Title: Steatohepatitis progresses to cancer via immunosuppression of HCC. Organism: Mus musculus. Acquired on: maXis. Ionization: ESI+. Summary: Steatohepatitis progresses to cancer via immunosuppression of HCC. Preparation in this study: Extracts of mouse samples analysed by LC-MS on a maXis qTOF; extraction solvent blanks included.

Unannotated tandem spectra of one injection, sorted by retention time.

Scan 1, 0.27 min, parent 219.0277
Peak m/z	RA
82.944	0.078
84.080	0.048
104.104	0.160
134.021	0.054
149.995	0.112
151.951	0.035
159.050	0.045
177.060	0.240
203.049	0.023
217.057	0.042
219.029	1.000

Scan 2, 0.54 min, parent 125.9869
Peak m/z	RA
80.989	0.100
84.958	1.000
109.075	0.111

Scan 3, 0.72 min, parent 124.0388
Peak m/z	RA
84.962	0.243
124.039	1.000

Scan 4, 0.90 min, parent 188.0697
Peak m/z	RA
84.963	0.070
86.097	0.390
98.973	0.122
119.975	0.076
126.983	0.073
127.001	0.052
129.101	0.079
129.969	0.055
141.954	0.189
142.116	0.061
149.816	0.085
159.967	0.046
163.968	0.137
164.986	0.070
181.949	0.049
188.071	1.000

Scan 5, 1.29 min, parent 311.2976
Peak m/z	RA
83.080	0.660
91.055	0.407
109.104	0.758
120.081	0.560
133.100	0.385
151.152	0.462
182.083	0.824
219.210	0.418
228.207	0.385
245.228	0.517
247.242	1.000
248.898	0.396
263.253	0.901
263.977	0.418
265.160	0.473
265.255	0.846
282.056	0.407
292.124	0.451

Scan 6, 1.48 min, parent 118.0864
Peak m/z	RA
98.976	0.134
118.086	1.000

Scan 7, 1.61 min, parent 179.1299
Peak m/z	RA
81.068	0.158
86.094	0.590
91.052	0.132
119.051	0.100
129.107	0.132
130.088	0.274
131.004	0.116
147.114	0.558
149.196	0.063
149.982	0.100
160.952	0.074
167.036	0.179
179.132	1.000

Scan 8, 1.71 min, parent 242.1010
Peak m/z	RA
86.099	0.105
109.067	0.057
112.087	0.087
121.091	0.057
122.073	0.057
127.051	0.202
129.101	0.082
130.087	0.085
136.075	0.118
147.113	0.143
152.070	0.073
197.179	0.063
220.000	0.082
224.096	0.150
225.119	0.072
226.157	0.138
227.151	0.065
242.100	1.000

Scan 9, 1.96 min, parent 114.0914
Peak m/z	RA
90.946	0.184
114.092	1.000

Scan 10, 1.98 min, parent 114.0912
Peak m/z	RA
113.070	0.039
113.963	0.512
114.065	0.064
114.091	1.000

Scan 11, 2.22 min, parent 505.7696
Peak m/z	RA
86.097	0.049
120.080	0.064
129.103	0.096
159.114	0.065
173.127	0.065
187.107	0.050
201.122	0.056
215.138	0.093
229.156	0.203
235.082	0.041
252.109	0.078
350.112	0.085
367.138	0.052
376.180	0.051
503.234	0.068
503.273	0.095
504.259	0.074
505.768	1.000

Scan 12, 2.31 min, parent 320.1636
Peak m/z	RA
86.096	0.952
116.069	0.722
120.081	0.416
127.089	0.374
129.103	0.323
143.118	0.641
150.059	0.666
155.080	0.421
156.075	0.211
159.112	0.441
171.117	0.345
173.127	0.548
201.127	0.503
205.111	0.197
263.145	0.270
313.702	0.261
318.205	0.261
320.165	1.000

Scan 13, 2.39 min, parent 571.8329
Peak m/z	RA
86.095	0.192
126.056	0.087
147.108	0.099
187.109	0.087
196.145	0.141
197.131	0.273
201.126	0.171
214.155	0.241
215.140	0.128
225.123	0.119
229.160	0.090
358.201	0.087
531.281	0.090
562.826	0.174
563.320	0.090
569.326	0.110
570.294	0.123
571.833	1.000

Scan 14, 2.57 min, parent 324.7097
Peak m/z	RA
84.077	0.076
86.096	0.981
120.080	0.478
129.102	0.125
130.086	0.220
136.072	0.090
147.116	0.099
186.119	0.090
191.121	0.194
199.182	1.000
200.184	0.226
204.137	0.521
227.178	0.368
228.178	0.105
233.166	0.095
275.174	0.198
323.182	0.069
324.710	0.455

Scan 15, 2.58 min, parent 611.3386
Peak m/z	RA
120.081	0.108
136.075	0.099
143.120	0.142
155.085	0.099
181.097	0.153
199.109	0.126
215.142	0.363
227.105	0.102
230.116	0.174
252.136	0.144
268.164	0.132
280.131	0.112
298.140	0.197
351.203	0.174
397.209	0.118
608.305	0.094
609.310	0.125
611.342	1.000

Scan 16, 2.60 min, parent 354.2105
Peak m/z	RA
86.094	1.000
110.071	0.359
116.070	0.146
120.080	0.399
129.066	0.215
129.103	0.251
136.074	0.146
166.059	0.196
197.131	0.416
215.141	0.644
225.127	0.163
234.123	0.184
235.125	0.189
289.686	0.201
345.206	0.321
352.151	0.163
352.199	0.421
354.209	0.232

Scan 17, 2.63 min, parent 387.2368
Peak m/z	RA
86.096	0.304
104.051	0.079
115.051	0.063
120.082	0.097
143.118	0.124
169.137	0.073
171.115	0.091
185.167	0.082
215.141	1.000
216.145	0.119
217.141	0.160
228.143	0.071
245.130	0.104
270.182	0.186
372.228	0.070
385.091	0.081
385.130	0.071
385.245	0.198

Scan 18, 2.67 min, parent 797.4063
Peak m/z	RA
169.096	0.149
215.139	0.293
268.167	0.227
298.103	0.094
314.211	0.072
316.111	0.084
349.148	0.098
357.213	0.097
395.159	0.095
397.215	0.111
484.206	0.172
485.212	0.077
555.275	0.092
583.275	0.470
584.269	0.160
794.375	0.111
795.393	0.090
797.404	1.000

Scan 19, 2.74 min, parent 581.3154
Peak m/z	RA
86.096	0.197
120.081	0.149
197.126	0.154
215.139	0.635
216.143	0.154
221.098	0.166
243.138	0.149
343.197	0.154
366.136	0.152
537.758	0.140
563.289	0.398
572.309	0.178
578.306	0.206
578.801	0.182
579.284	0.419
579.306	0.365
579.798	0.156
581.313	1.000

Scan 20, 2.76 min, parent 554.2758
Peak m/z	RA
86.093	0.361
120.081	0.411
129.105	0.367
167.091	0.443
173.129	0.569
183.146	0.449
187.107	0.367
200.139	0.456
201.126	0.405
213.129	0.879
214.125	0.405
215.139	0.962
217.120	0.538
229.157	0.759
386.212	0.367
441.231	0.392
551.285	0.620
552.270	1.000

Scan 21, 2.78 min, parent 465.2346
Peak m/z	RA
86.096	0.301
120.082	1.000
129.111	0.190
136.073	0.197
147.114	0.212
159.091	0.238
200.136	0.230
201.121	0.286
211.141	0.245
231.175	0.193
237.129	0.193
334.186	0.279
349.157	0.316
385.100	0.230
456.237	0.223
462.767	0.204
463.268	0.223
465.231	0.599

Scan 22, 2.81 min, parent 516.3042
Peak m/z	RA
86.095	0.417
136.079	0.187
143.118	0.163
172.119	0.145
173.128	0.437
185.166	0.165
200.142	0.272
201.121	0.255
203.104	1.000
204.109	0.132
215.142	0.213
217.122	0.198
251.152	0.132
300.148	0.200
513.226	0.145
513.350	0.180
514.276	0.330
516.298	0.848

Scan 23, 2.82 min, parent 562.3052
Peak m/z	RA
86.094	0.393
120.083	0.236
136.075	0.340
147.113	0.183
173.131	0.236
187.110	0.359
201.123	0.241
203.107	0.264
213.125	0.249
215.143	0.225
229.157	0.236
230.121	0.264
247.130	0.212
312.159	0.301
462.234	0.173
559.306	0.432
560.316	0.469
562.305	1.000

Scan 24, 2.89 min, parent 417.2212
Peak m/z	RA
86.096	0.498
110.071	0.269
120.082	0.415
121.085	0.257
129.102	0.419
130.085	0.304
143.120	0.375
155.082	0.249
159.082	0.249
201.125	0.308
215.142	0.486
263.145	0.300
265.160	0.265
302.149	0.514
411.213	0.316
412.950	0.312
415.283	0.292
417.222	1.000

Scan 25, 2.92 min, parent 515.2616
Peak m/z	RA
86.095	0.125
104.051	0.134
116.067	0.076
120.082	0.268
136.076	0.119
155.083	0.058
187.110	0.073
206.101	0.106
215.141	0.068
251.123	0.297
279.119	0.200
350.154	0.183
446.263	0.178
512.238	0.075
512.271	0.082
512.761	0.058
513.241	0.081
515.260	1.000

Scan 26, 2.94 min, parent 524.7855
Peak m/z	RA
86.095	1.000
136.077	0.531
171.150	0.285
183.151	0.242
215.138	0.314
217.131	0.362
240.136	0.372
247.112	0.319
258.144	0.271
292.194	0.266
312.198	0.285
363.164	0.420
411.217	0.333
504.256	0.261
521.810	0.357
522.261	0.469
522.777	0.251
523.271	0.469

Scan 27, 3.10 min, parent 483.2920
Peak m/z	RA
86.095	0.380
116.070	0.399
120.080	0.531
127.087	0.500
129.100	0.395
132.084	0.306
169.133	0.229
215.139	0.291
235.117	0.302
237.127	0.566
272.180	0.504
372.194	0.422
385.254	0.333
465.247	0.267
480.984	0.236
481.194	0.357
481.269	0.341
483.290	1.000

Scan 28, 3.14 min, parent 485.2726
Peak m/z	RA
86.096	0.502
116.069	0.162
155.084	0.172
159.099	0.179
188.075	0.174
199.182	0.412
213.122	0.179
215.142	0.290
227.178	0.462
229.160	0.167
230.122	0.194
372.189	1.000
372.696	0.242
482.299	0.164
483.242	0.194
483.291	0.162
483.759	0.179
485.277	0.379

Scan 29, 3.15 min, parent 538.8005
Peak m/z	RA
86.095	0.129
120.083	0.061
130.065	0.046
136.078	0.061
185.166	0.190
187.111	0.055
213.125	0.098
213.163	0.227
233.128	0.093
243.136	0.046
432.725	1.000
433.225	0.538
433.729	0.152
536.272	0.060
536.315	0.071
536.814	0.047
537.278	0.067
538.794	0.119

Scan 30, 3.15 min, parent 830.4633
Peak m/z	RA
185.167	0.177
187.075	0.103
213.163	0.141
228.140	0.086
300.157	0.188
328.189	0.296
329.189	0.089
399.226	0.441
414.234	0.103
432.244	0.072
484.315	0.075
538.249	0.083
647.132	0.056
696.384	0.066
713.371	0.071
828.402	0.070
828.877	0.082
830.461	1.000
